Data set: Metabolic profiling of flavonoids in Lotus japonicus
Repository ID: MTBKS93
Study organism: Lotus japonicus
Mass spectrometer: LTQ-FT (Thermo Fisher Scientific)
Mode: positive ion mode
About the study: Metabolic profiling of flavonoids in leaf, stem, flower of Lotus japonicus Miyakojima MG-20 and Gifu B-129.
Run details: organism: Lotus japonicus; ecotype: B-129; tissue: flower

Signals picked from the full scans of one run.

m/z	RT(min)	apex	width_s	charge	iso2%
203.0946	38.60	5.8e3	41	-	-
375.2256	38.60	5.8e3	98	-	-
1123.6077	38.64	2.4e4	63	-	-
1265.5055	38.64	1.5e4	36	1	-
240.0607	38.64	1.4e4	12	-	-
317.0656	38.64	1.1e4	12	-	-
1124.7665	38.64	7.9e3	24	-	-
1123.7930	38.64	7.8e3	63	-	-
1087.3924	38.68	3.6e4	13	1	-
489.6068	38.68	2.3e4	12	2	-
501.0929	38.68	1.8e4	26	-	-
489.6008	38.68	1.0e4	13	-	-
375.2302	38.68	6.2e3	51	-	-
561.8631	38.68	5.3e3	33	2	-
260.1129	38.72	2.1e4	25	-	-
506.1295	38.72	1.9e4	22	-	-
459.2227	38.72	1.7e4	14	-	-
250.5507	38.72	9.4e3	19	-	-
317.6280	38.72	5.9e3	12	-	-
239.5635	38.72	3.8e3	17	-	-
657.2369	38.76	2.8e4	17	-	-
875.2609	38.76	2.3e4	12	-	-
850.2777	38.76	2.3e4	15	1	-
551.8553	38.76	1.5e4	10	-	-
480.1802	38.76	1.1e4	14	-	-
250.5484	38.76	7.0e3	17	-	-
203.0953	38.76	4.9e3	17	-	-
367.5701	38.76	4.6e3	35	-	-
333.6462	38.80	2.0e4	12	-	-
539.0949	38.80	1.5e4	15	-	-
1077.1837	38.80	1.4e4	15	-	-
250.5517	38.80	6.2e3	17	-	-
1102.6245	38.80	4.8e3	28	-	-
333.6493	38.84	3.6e4	15	2	-
589.1789	38.84	3.5e4	12	1	-
743.1664	38.88	3.7e4	13	2	-
720.1270	38.88	3.3e4	13	2	-
1107.2959	38.88	2.6e4	15	-	-
1215.4758	38.88	2.2e4	16	1	-
440.5703	38.88	1.6e4	18	-	-
895.1015	38.88	1.5e4	13	-	-
580.0865	38.88	1.3e4	13	-	-
344.6405	38.88	1.3e4	15	-	-
281.0656	38.88	1.0e4	10	-	-
624.2059	38.88	8.1e3	20	-	-
578.1505	38.88	6.0e3	15	-	-
635.2408	38.88	4.8e3	23	-	-
312.1150	38.92	2.9e4	21	2	-
1235.3791	38.92	2.2e4	13	1	-
1230.4247	38.92	2.2e4	13	-	-
925.2086	38.92	2.0e4	18	1	-
314.5924	38.92	1.9e4	10	-	-
294.5941	38.92	1.9e4	21	2	-
645.1587	38.92	1.6e4	15	-	-
312.1126	38.92	1.3e4	21	2	-
603.1378	38.92	1.2e4	10	-	-
314.5894	38.92	1.1e4	13	-	-
559.1699	38.92	1.1e4	18	-	-
1121.7324	38.92	7.8e3	65	-	-
203.0952	38.92	4.3e3	10	-	-
260.1129	38.97	1.4e4	32	-	-
1114.0139	38.97	1.4e4	15	-	-
1159.1883	38.97	1.3e4	28	-	-
367.2313	38.97	9.2e3	197	-	-
1123.7802	38.97	8.8e3	18	-	-
541.1895	39.01	3.2e4	23	-	-
536.2342	39.01	3.0e4	16	-	-
519.2076	39.01	2.9e4	18	1	-
885.1462	39.01	1.7e4	21	-	-
1284.5579	39.01	1.1e4	20	-	-
463.1380	39.01	8.6e3	23	-	-
1101.6288	39.01	7.8e3	40	-	-
208.0781	39.01	6.8e3	18	-	-
367.2339	39.01	6.5e3	100	-	-
405.7098	39.01	6.2e3	96	-	-
367.2375	39.01	6.2e3	84	-	-
229.1409	39.01	6.1e3	25	-	-
267.2357	39.06	4.6e3	13	-	-
224.1856	39.10	1.2e4	23	-	-
675.2473	39.14	2.9e4	12	-	-
767.4198	39.14	1.6e4	12	-	-
609.2176	39.14	1.2e4	17	-	-
308.0005	39.14	8.5e3	27	-	-
203.0946	39.14	8.5e3	24	-	-
232.5496	39.18	2.6e4	15	2	-
652.2817	39.18	2.5e4	20	-	-
1063.1665	39.18	2.2e4	17	1	-
466.0993	39.18	2.0e4	22	1	-
971.2857	39.18	1.3e4	9	-	-
465.1134	39.18	1.2e4	17	-	-
475.5926	39.18	1.1e4	12	-	-
233.0525	39.18	1.0e4	14	-	-
267.2359	39.18	8.8e3	31	-	-
243.5428	39.18	6.5e3	22	-	-
270.1398	39.18	4.3e3	60	-	-
304.6408	39.22	3.1e4	79	-	-
294.2640	39.22	1.8e4	24	-	-
304.6382	39.22	1.5e4	110	-	-
373.2169	39.22	1.3e4	15	-	-
271.1847	39.22	1.1e4	30	-	-
